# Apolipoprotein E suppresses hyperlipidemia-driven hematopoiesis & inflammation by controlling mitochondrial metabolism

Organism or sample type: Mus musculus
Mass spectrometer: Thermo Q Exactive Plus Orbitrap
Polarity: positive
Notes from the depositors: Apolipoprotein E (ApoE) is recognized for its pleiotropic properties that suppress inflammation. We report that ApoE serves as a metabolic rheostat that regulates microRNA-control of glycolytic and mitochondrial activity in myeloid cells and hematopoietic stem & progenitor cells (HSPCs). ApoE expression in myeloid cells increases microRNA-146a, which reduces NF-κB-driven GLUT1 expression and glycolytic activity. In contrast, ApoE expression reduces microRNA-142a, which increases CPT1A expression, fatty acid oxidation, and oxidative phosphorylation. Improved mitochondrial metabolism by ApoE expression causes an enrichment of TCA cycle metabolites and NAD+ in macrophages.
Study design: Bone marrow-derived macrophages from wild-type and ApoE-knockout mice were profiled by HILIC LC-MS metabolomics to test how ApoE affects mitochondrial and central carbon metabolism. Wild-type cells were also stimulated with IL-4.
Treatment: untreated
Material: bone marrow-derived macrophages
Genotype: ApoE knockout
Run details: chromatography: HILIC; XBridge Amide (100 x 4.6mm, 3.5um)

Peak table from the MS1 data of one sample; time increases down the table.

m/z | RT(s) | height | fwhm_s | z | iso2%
497.236 | 235 | 3.3e5 | 9 | - | -
693.836 | 235 | 3.1e5 | 10 | - | -
453.210 | 235 | 3.1e5 | 7 | - | -
636.602 | 235 | 3.0e5 | 10 | - | -
680.928 | 235 | 3.0e5 | 10 | - | -
672.024 | 235 | 2.9e5 | 10 | - | -
541.263 | 235 | 2.5e5 | 7 | - | -
693.935 | 235 | 2.2e5 | 10 | - | -
700.663 | 235 | 2.1e5 | 9 | - | -
623.394 | 235 | 2.1e5 | 9 | - | -
702.640 | 235 | 2.1e5 | 12 | - | -
662.718 | 235 | 2.1e5 | 12 | - | -
689.534 | 235 | 2.0e5 | 12 | - | -
686.098 | 235 | 2.0e5 | 7 | - | -
697.438 | 235 | 1.7e5 | 10 | 2 | -
409.183 | 235 | 1.7e5 | 12 | - | -
641.961 | 235 | 1.5e5 | 12 | - | -
640.405 | 235 | 1.4e5 | 10 | - | -
646.853 | 235 | 1.4e5 | 12 | - | -
632.067 | 235 | 1.4e5 | 9 | - | -
644.316 | 235 | 1.3e5 | 12 | - | -
660.416 | 235 | 1.3e5 | 7 | - | -
660.508 | 235 | 1.1e5 | 9 | - | -
627.998 | 235 | 1.1e5 | 9 | - | -
653.812 | 235 | 1.0e5 | 9 | - | -
681.177 | 235 | 9.5e4 | 9 | - | -
714.781 | 235 | 9.4e4 | 14 | - | -
724.956 | 235 | 9.2e4 | 10 | - | -
715.003 | 236 | 2.1e5 | 12 | - | -
650.111 | 238 | 1.6e5 | 9 | - | -
739.461 | 238 | 1.4e5 | 17 | - | -
654.515 | 238 | 1.4e5 | 10 | - | -
136.940 | 240 | 2.2e5 | 10 | - | -
120.966 | 240 | 2.1e5 | 12 | - | -
146.019 | 242 | 8.8e4 | 14 | - | -
222.055 | 243 | 8.7e5 | 27 | - | -
241.049 | 243 | 2.8e5 | 22 | - | -
183.061 | 243 | 2.1e5 | 24 | - | -
200.023 | 243 | 1.6e5 | 27 | - | -
222.005 | 243 | 1.2e5 | 17 | - | -
